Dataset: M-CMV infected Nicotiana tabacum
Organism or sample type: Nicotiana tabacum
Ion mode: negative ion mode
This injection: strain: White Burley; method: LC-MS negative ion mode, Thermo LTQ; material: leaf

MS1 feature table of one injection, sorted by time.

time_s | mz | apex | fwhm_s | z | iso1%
166 | 500.4 | 6.1e2 | 9 | - | -
166 | 586.2 | 5.2e2 | 2 | - | -
166 | 291.2 | 5.1e2 | 5 | - | -
167 | 449.2 | 3.2e3 | 3 | 1 | 27
167 | 189.1 | 1.2e3 | 19 | - | -
167 | 514.4 | 8.9e2 | 5 | - | -
167 | 445.4 | 6.6e2 | 4 | - | -
167 | 591.2 | 5.6e2 | 4 | - | -
167 | 367.2 | 1.1e3 | 5 | - | -
167 | 670.4 | 7.9e2 | 4 | 1 | 56
167 | 494.3 | 7.4e2 | 5 | - | -
167 | 319.5 | 5.6e2 | 8 | - | -
168 | 559.3 | 1.4e3 | 2 | 1 | 27
168 | 387.3 | 1.3e3 | 3 | 1 | 38
168 | 441.1 | 1.2e3 | 3 | - | -
168 | 388.6 | 8.0e2 | 4 | - | -
168 | 549.3 | 7.1e2 | 3 | - | -
168 | 442.3 | 7.0e2 | 3 | - | -
168 | 563.3 | 6.3e2 | 12 | - | -
168 | 96.2 | 3.0e3 | 9 | - | -
168 | 395.2 | 8.3e2 | 3 | - | -
168 | 407.3 | 7.3e2 | 5 | - | -
169 | 697.2 | 2.2e3 | 3 | 1 | 58
169 | 593.4 | 7.4e2 | 3 | - | -
169 | 535.3 | 5.7e2 | 9 | - | -
169 | 406.2 | 5.7e2 | 4 | - | -
169 | 236.3 | 1.5e3 | 5 | - | -
169 | 417.1 | 1.1e3 | 3 | - | -
169 | 516.1 | 7.5e2 | 3 | - | -
169 | 751.4 | 6.8e2 | 3 | - | -
169 | 430.4 | 5.4e2 | 5 | - | -
170 | 329.0 | 1.0e3 | 5 | - | -
170 | 444.4 | 7.4e2 | 9 | - | -
170 | 429.3 | 7.1e2 | 11 | - | -
170 | 515.3 | 6.9e2 | 5 | - | -
170 | 314.3 | 5.7e2 | 12 | - | -
170 | 425.3 | 1.5e3 | 3 | 1 | 26
170 | 82.4 | 1.2e3 | 8 | - | -
170 | 453.3 | 1.1e3 | 5 | - | -
170 | 217.1 | 8.1e2 | 9 | - | -
170 | 639.1 | 7.7e2 | 4 | - | -
170 | 485.4 | 7.4e2 | 6 | - | -
170 | 651.3 | 5.4e2 | 3 | - | -
171 | 389.2 | 2.5e3 | 3 | 1 | 31
171 | 537.1 | 1.0e3 | 3 | 1 | 39
171 | 394.3 | 9.5e2 | 3 | - | -
171 | 371.3 | 8.8e2 | 4 | - | -
171 | 401.2 | 7.6e2 | 6 | - | -
171 | 265.1 | 7.5e2 | 8 | - | -
171 | 639.4 | 5.4e2 | 5 | - | -
171 | 111.1 | 1.5e3 | 4 | - | -
171 | 378.3 | 7.3e2 | 2 | - | -
171 | 248.2 | 6.9e2 | 3 | - | -
172 | 263.1 | 2.8e3 | 3 | - | -
172 | 222.4 | 1.6e3 | 5 | - | -
172 | 303.2 | 1.5e3 | 2 | - | -
172 | 247.1 | 1.4e3 | 4 | - | -
172 | 413.2 | 8.6e2 | 4 | - | -
172 | 473.2 | 8.2e2 | 2 | - | -
172 | 434.5 | 5.4e2 | 6 | - | -
172 | 274.0 | 5.3e2 | 5 | - | -
172 | 435.2 | 1.4e3 | 2 | - | -
172 | 250.2 | 1.3e3 | 10 | - | -
172 | 479.3 | 1.2e3 | 2 | - | -
172 | 366.3 | 9.9e2 | 3 | - | -
172 | 273.1 | 8.1e2 | 2 | - | -
172 | 244.3 | 7.1e2 | 3 | - | -
172 | 498.5 | 6.5e2 | 3 | - | -
172 | 526.2 | 6.2e2 | 3 | - | -
172 | 431.1 | 5.8e2 | 7 | - | -
172 | 577.4 | 5.7e2 | 4 | - | -
172 | 295.2 | 5.7e2 | 13 | - | -
172 | 332.3 | 5.6e2 | 2 | - | -
172 | 455.3 | 5.3e2 | 5 | - | -
173 | 409.2 | 6.6e2 | 4 | - | -
173 | 670.2 | 6.0e2 | 4 | - | -
173 | 837.0 | 1.4e3 | 3 | - | -
173 | 392.3 | 8.0e2 | 6 | - | -
173 | 793.5 | 6.3e2 | 5 | 1 | 55
174 | 229.0 | 1.9e3 | 3 | - | -
174 | 372.3 | 1.0e3 | 2 | - | -
174 | 388.1 | 1.0e3 | 3 | - | -
174 | 431.4 | 7.6e2 | 5 | - | -
174 | 405.2 | 6.3e2 | 6 | - | -
174 | 272.4 | 5.6e2 | 6 | - | -
174 | 477.3 | 5.4e2 | 4 | - | -
174 | 86.2 | 1.4e3 | 45 | - | -
174 | 299.2 | 1.1e3 | 5 | - | -
174 | 465.2 | 8.3e2 | 4 | - | -
174 | 520.3 | 6.0e2 | 2 | - | -
175 | 300.3 | 2.6e3 | 2 | 1 | 33
175 | 296.2 | 1.6e3 | 3 | - | -
175 | 342.4 | 8.5e2 | 3 | - | -
175 | 379.2 | 7.6e2 | 5 | - | -
175 | 242.2 | 7.3e2 | 6 | - | -
175 | 494.3 | 1.6e3 | 3 | - | -
175 | 285.1 | 1.3e3 | 2 | - | -
175 | 663.2 | 1.0e3 | 2 | - | -
175 | 436.5 | 9.1e2 | 1 | - | -
175 | 384.2 | 8.8e2 | 6 | - | -
